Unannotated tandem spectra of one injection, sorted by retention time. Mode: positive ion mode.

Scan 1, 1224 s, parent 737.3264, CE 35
strong (>30%): 680.672 719.303
medium (5-30%): 383.293 471.331 486.493 529.063 544.764 575.345 578.402 604.370 628.827 649.024 666.596 672.352 687.484 693.812 705.385 715.541 720.562 721.313 723.213 723.873
weak (<5%): 469.222 485.230 499.675 557.300 573.964 701.613

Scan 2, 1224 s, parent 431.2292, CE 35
strong (>30%): 412.439 413.352
medium (5-30%): 162.210 254.238 255.196 269.218 272.322 273.132 284.327 318.781 385.412 394.145 395.384
weak (<5%): 162.970 237.271 238.063 251.261 253.162 283.055 287.875 324.229 333.415 360.742 366.939 394.780 404.354 414.271 421.673

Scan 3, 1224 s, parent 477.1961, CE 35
strong (>30%): 315.215 459.142
medium (5-30%): 177.088 262.953 293.119 314.111 344.177 359.868 368.651 382.259 396.049 409.083 440.914 452.397 460.210
weak (<5%): 181.131 213.082 332.758 342.650 371.250 380.846 387.016 405.765 417.277 445.078 454.274 461.019 468.257

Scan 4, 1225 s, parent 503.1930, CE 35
strong (>30%): 311.139 323.125
medium (5-30%): 161.187 175.136 291.139 341.037 484.972
weak (<5%): 179.122 187.217 217.201 279.121 488.320

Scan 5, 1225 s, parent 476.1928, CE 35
strong (>30%): 314.147
medium (5-30%): 459.352
weak (<5%): 356.201 415.337 458.269

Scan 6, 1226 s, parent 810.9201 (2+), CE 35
strong (>30%): 736.545
medium (5-30%): 665.916 679.790 680.470 722.572 737.409 787.828 788.575 793.496 1065.371 1164.472 1165.522 1221.537
weak (<5%): 308.234 727.618 728.369 792.711 801.742 994.472 1066.487 1166.577 1222.508

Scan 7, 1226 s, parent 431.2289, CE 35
strong (>30%): 412.432 413.331
medium (5-30%): 255.222 269.196 272.250 273.215 279.116 279.850 284.190 394.396 395.452 396.122
weak (<5%): 160.041 187.840 193.863 250.954 265.314 271.250 308.208 334.967 341.773 356.968 367.153 375.213 384.307 391.216 414.297 421.815

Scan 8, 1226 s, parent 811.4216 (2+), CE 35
strong (>30%): 680.230 736.762
medium (5-30%): 666.250 680.954 722.777 723.531 727.929 737.446 788.487 793.658 1066.466 1164.679 1165.485 1222.538
weak (<5%): 308.247 667.081 728.704 802.207 994.686 995.475 1065.504 1166.547

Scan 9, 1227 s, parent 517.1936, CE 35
strong (>30%): 236.210 281.155 299.012 334.857 354.104 355.192 499.174
medium (5-30%): 184.205 191.054 249.196 275.016 311.049 317.044 336.968 384.695 385.401 386.133 387.337 411.669 412.435 435.354 436.145 463.079 473.171 480.792 498.244 501.239 503.031

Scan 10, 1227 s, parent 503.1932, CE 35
strong (>30%): 311.175 323.165
medium (5-30%): 161.077 175.158 291.182 341.114 485.085 488.280
weak (<5%): 179.108 187.189 217.127 279.127

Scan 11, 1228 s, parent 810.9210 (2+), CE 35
strong (>30%): 680.083 736.568
medium (5-30%): 666.034 680.982 722.613 737.537 787.785 788.545 793.103 1065.406 1066.414 1164.476 1165.511 1221.473
weak (<5%): 456.341 727.396 794.113 801.685 994.402 1222.491

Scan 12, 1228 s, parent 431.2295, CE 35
strong (>30%): 269.082 273.190 274.252 290.266 395.409 412.396 413.337
medium (5-30%): 163.153 191.091 212.021 215.093 237.192 251.154 267.701 272.167 284.940 287.264 293.310 311.185 340.946 350.425 379.709 384.315 385.106 410.874 414.277 420.843 422.307

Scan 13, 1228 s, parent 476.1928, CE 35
strong (>30%): 314.218
medium (5-30%): 177.145 233.175 380.108 415.507 416.511 430.723 445.747 449.247 458.372 459.201
weak (<5%): 145.125 147.171 236.199 250.036 250.933 299.120 330.227 350.725 356.425 368.717 395.374 402.066 427.473 432.397 461.783 464.274 467.232

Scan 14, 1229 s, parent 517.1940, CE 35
strong (>30%): 236.139 281.164 299.000 334.847 354.243 355.329 385.014 499.098
medium (5-30%): 172.991 191.023 251.091 264.330 273.207 275.099 291.285 307.105 317.092 324.974 337.122 356.760 386.234 427.194 436.047 463.017 470.825 481.072 497.960 502.859

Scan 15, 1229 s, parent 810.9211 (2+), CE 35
strong (>30%): 680.028 736.534
medium (5-30%): 666.082 681.046 722.540 727.610 737.393 788.106 793.157 1065.422 1164.453 1165.519 1221.466 1222.513
weak (<5%): 308.135 439.214 456.164 538.344 788.958 793.920 801.760 994.433 1066.499 1166.626

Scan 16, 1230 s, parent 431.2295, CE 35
strong (>30%): 251.247 255.198 269.306 413.413
medium (5-30%): 163.161 181.094 214.921 256.208 280.226 287.347 306.056 307.197 311.319 320.383 333.218 340.972 370.127 377.198 385.275 387.403 388.309 394.884 398.713 412.410 421.762
weak (<5%): 145.052 260.198 403.232

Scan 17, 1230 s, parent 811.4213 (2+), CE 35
strong (>30%): 680.351 736.787
medium (5-30%): 666.225 723.031 737.464 788.288 789.038 793.545 1066.410 1164.548 1165.510 1166.632 1222.567
weak (<5%): 308.264 666.990 681.545 722.382 727.842 728.482 794.623 802.065 994.523 995.439 1065.479 1221.605 1223.633

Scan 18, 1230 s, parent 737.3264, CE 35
strong (>30%): 471.238 719.282
medium (5-30%): 291.045 336.183 454.254 472.576 498.573 537.288 545.122 546.864 553.522 572.013 575.386 582.928 606.150 632.303 661.476 666.632 680.320 680.949 687.192 693.724 700.240 704.338 705.411 720.143
weak (<5%): 270.149 667.815

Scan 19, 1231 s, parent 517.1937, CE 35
strong (>30%): 236.185 299.173 334.733 355.106 499.241
medium (5-30%): 191.029 269.057 275.047 281.103 291.128 297.303 307.168 309.061 311.283 325.370 337.224 341.061 354.236 378.947 385.279 421.078 430.286 435.993 463.086 475.992 481.125 500.264 507.934

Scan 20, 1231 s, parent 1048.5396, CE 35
strong (>30%): 432.376 594.368 1032.461
medium (5-30%): 414.407 558.474 576.319 756.410 888.388 900.481 918.475 1014.584
weak (<5%): 396.380 510.513 528.334 726.424 738.455

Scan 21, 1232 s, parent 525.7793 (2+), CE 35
strong (>30%): 481.261 507.035 508.211 721.364
medium (5-30%): 259.236 277.012 309.286 363.191 364.208 429.826 444.397 450.091 450.930 452.160 456.210 465.254 482.469 485.608 489.859 492.754 509.304 516.164 516.936 553.728 641.907 706.291 715.763 722.268

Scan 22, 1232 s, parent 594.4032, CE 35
strong (>30%): 255.224 576.386
medium (5-30%): 273.283 351.406 386.342 435.146 548.373
weak (<5%): 173.173 213.213 257.278 368.349 369.345 370.375 388.424 397.318 414.256 432.480 558.276 559.330 577.356

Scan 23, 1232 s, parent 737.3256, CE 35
strong (>30%): 553.717 607.684 705.235 719.441
medium (5-30%): 308.313 336.229 440.053 471.466 485.425 486.295 539.217 541.884 574.901 604.299 605.380 631.117 647.579 661.466 666.568 668.702 675.444 677.400 681.563 693.528 701.387 720.525 722.991 727.769

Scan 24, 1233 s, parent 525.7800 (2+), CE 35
strong (>30%): 508.324 721.170
medium (5-30%): 259.031 277.243 278.578 320.138 329.606 333.087 334.270 338.230 363.192 410.961 471.533 476.381 481.164 497.173 507.101 722.174 916.189
weak (<5%): 242.274 289.092 382.121 397.416 429.424 487.340 490.304 511.255 706.174

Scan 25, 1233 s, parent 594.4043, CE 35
strong (>30%): 255.232 576.379
medium (5-30%): 273.247 351.425 386.318 435.125 548.394
weak (<5%): 173.155 215.253 369.335 370.249 388.375 397.360 414.443 559.341

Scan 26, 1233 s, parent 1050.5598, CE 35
strong (>30%): 432.452 594.360 1032.450
medium (5-30%): 414.340 510.459 528.392 540.428 558.432 576.498 726.396 756.465 888.471 900.607 918.430 1014.540
weak (<5%): 396.425 720.334 738.448 870.545

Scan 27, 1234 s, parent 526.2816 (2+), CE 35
strong (>30%): 387.567 481.888 508.051 509.429 516.945 721.876
medium (5-30%): 294.409 336.149 363.080 363.959 367.081 409.810 417.764 452.625 456.310 461.431 468.889 480.123 489.931 501.076 510.221 510.895 545.776 641.954 659.599 707.710 712.837 721.245

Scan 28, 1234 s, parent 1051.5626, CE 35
strong (>30%): 432.324 433.376 594.352 595.353 1033.479
medium (5-30%): 414.477 415.479 510.401 511.476 558.303 559.388 576.394 577.502 757.355 888.412 889.506 901.568 918.417 919.413 1015.630 1032.787
weak (<5%): 528.301 529.359 540.130 541.384 727.461 756.493 1014.925

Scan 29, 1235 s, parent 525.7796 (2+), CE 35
strong (>30%): 508.371 721.311
medium (5-30%): 259.086 308.009 329.120 363.179 379.323 420.512 438.348 451.294 456.196 465.194 469.272 481.114 482.161 487.754 489.263 503.475 507.167 516.709 517.363 641.439
weak (<5%): 263.189 277.383 330.137 425.190 439.205 559.241

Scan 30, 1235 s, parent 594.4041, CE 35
strong (>30%): 255.191
medium (5-30%): 273.159 351.392 386.348 435.245 548.425 576.434
weak (<5%): 173.111 199.187 368.385 369.317 370.425 397.306 414.336

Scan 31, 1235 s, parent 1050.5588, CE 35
strong (>30%): 432.443 594.382 1032.462
medium (5-30%): 414.473 510.351 558.325 576.476 756.467 888.352 900.497 918.544 1014.430
weak (<5%): 528.460 540.420 702.337 726.503 738.401

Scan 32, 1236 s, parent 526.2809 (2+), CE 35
strong (>30%): 490.182 508.308 509.194 721.664
medium (5-30%): 191.414 363.511 364.117 379.153 429.709 435.001 436.030 437.936 438.991 445.126 451.180 453.893 456.304 459.371 474.921 480.760 481.534 482.463 498.382 578.419 613.367 707.685 722.310 723.191

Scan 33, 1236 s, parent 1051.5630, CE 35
strong (>30%): 432.397 1033.599
medium (5-30%): 414.346 415.365 433.479 559.271 577.517 594.402 595.424 756.518 757.519 889.477 919.551 1015.463 1032.515
weak (<5%): 510.379 511.443 541.397 558.364 576.482 871.504 888.800 901.425 918.542 1014.543

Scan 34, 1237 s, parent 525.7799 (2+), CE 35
strong (>30%): 259.184 444.589 481.052 507.256 508.294 721.193
medium (5-30%): 170.214 276.725 318.328 328.705 363.026 383.127 397.157 421.275 438.460 450.546 452.945 463.102 466.312 471.283 475.578 478.989 490.139 493.495 506.523 509.288 548.527 640.895

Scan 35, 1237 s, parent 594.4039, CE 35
strong (>30%): 255.256 576.426
medium (5-30%): 273.298 351.404 386.405 435.220 548.407 558.386
weak (<5%): 199.224 368.429 370.242 388.421 396.417 397.297 414.378 432.416 559.467 577.371

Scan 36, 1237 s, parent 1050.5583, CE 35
strong (>30%): 1032.513
medium (5-30%): 414.435 432.431 576.441 594.320 1014.437
weak (<5%): 396.460 558.388 756.433 888.362 900.572 918.466

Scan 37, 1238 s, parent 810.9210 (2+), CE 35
strong (>30%): 680.044 736.552
medium (5-30%): 666.043 681.014 722.642 737.459 787.850 788.501 793.149 994.434 1065.443 1164.507 1165.496 1221.545 1222.520
weak (<5%): 308.298 727.732 794.140 801.663 1066.513 1166.472

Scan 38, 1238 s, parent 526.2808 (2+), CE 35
strong (>30%): 397.107 430.151 482.294 490.231 507.777 508.403 509.381 721.709
medium (5-30%): 294.716 336.185 344.247 363.362 379.076 382.878 414.406 421.810 427.570 445.624 473.604 480.043 494.269 517.032 585.584 631.592 632.378 641.861 722.480 888.192

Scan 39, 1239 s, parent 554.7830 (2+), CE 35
strong (>30%): 536.142 537.185 538.282
medium (5-30%): 293.178 347.179 383.239 392.208 393.207 405.733 425.262 455.309 456.682 473.182 483.759 490.578 511.099 518.270 519.316 532.748 533.981 542.111 542.989 548.807 584.523 632.956 690.531 691.346 692.192

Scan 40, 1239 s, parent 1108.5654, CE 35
strong (>30%): 1048.441
medium (5-30%): 1030.474 1090.468
weak (<5%): 1001.338

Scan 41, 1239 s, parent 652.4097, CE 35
strong (>30%): 592.346
medium (5-30%): 545.277 574.385 634.403

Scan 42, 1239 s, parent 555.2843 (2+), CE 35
strong (>30%): 393.038 537.174 538.301
medium (5-30%): 336.654 383.139 394.501 407.241 419.149 424.360 455.226 458.320 459.558 467.278 484.237 493.048 505.309 508.636 519.302 522.937 531.077 533.481 542.889 545.820 548.927 577.376 622.762 691.840 693.075

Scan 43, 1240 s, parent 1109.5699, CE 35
strong (>30%): 1049.388
medium (5-30%): 1031.682 1091.589
weak (<5%): 1002.310 1031.010

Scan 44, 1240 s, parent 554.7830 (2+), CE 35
strong (>30%): 391.767 457.533 536.254 537.319 538.328 690.811
medium (5-30%): 336.162 346.909 363.071 407.313 449.277 452.367 461.132 466.594 468.869 481.275 482.547 484.337 508.952 522.340 523.403 542.805 543.878 576.322 632.562 633.217 692.803 733.845

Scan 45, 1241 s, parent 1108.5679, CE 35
strong (>30%): 1048.453
medium (5-30%): 1030.424 1090.477
weak (<5%): 1001.293

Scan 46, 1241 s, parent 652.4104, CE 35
strong (>30%): 592.375
medium (5-30%): 545.370 574.359 634.321

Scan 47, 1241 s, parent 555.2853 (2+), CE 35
strong (>30%): 505.232 537.148 538.371
medium (5-30%): 303.062 348.096 363.132 393.126 394.265 407.218 423.238 473.817 474.919 478.804 490.968 501.259 509.247 511.024 534.377 540.523 543.045 545.953 548.523 636.307 663.222 678.513 679.720 727.021 760.244

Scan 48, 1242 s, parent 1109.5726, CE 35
strong (>30%): 1049.344
medium (5-30%): 1031.565 1091.322
weak (<5%): 1002.406

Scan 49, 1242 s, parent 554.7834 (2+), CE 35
strong (>30%): 392.144 508.626 522.317 536.358 537.391 538.255 544.999 632.553
medium (5-30%): 293.370 310.266 346.863 363.116 393.236 425.338 457.383 458.564 462.297 466.211 481.975 495.457 518.206 520.202 534.679 542.457 547.972 579.951 683.327 691.336

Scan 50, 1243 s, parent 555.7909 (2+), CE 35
strong (>30%): 537.217 538.283 636.324
medium (5-30%): 297.189 361.161 363.079 393.242 394.509 407.443 414.264 439.609 440.210 457.074 459.152 464.970 474.253 490.572 505.227 509.266 516.389 524.405 531.161 539.150 546.156 547.939 707.932 734.491 1006.516

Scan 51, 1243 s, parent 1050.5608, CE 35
strong (>30%): 1032.443
medium (5-30%): 414.433 576.423 1014.599
weak (<5%): 396.402 432.432 594.450 900.501 918.463

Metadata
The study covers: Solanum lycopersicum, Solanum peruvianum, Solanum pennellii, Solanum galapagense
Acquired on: LTQ-FT (Thermo Fisher Scientific)
Run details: tissue: fruit; cultivar: LA1777; organism: Solanum habrochaites
Dataset: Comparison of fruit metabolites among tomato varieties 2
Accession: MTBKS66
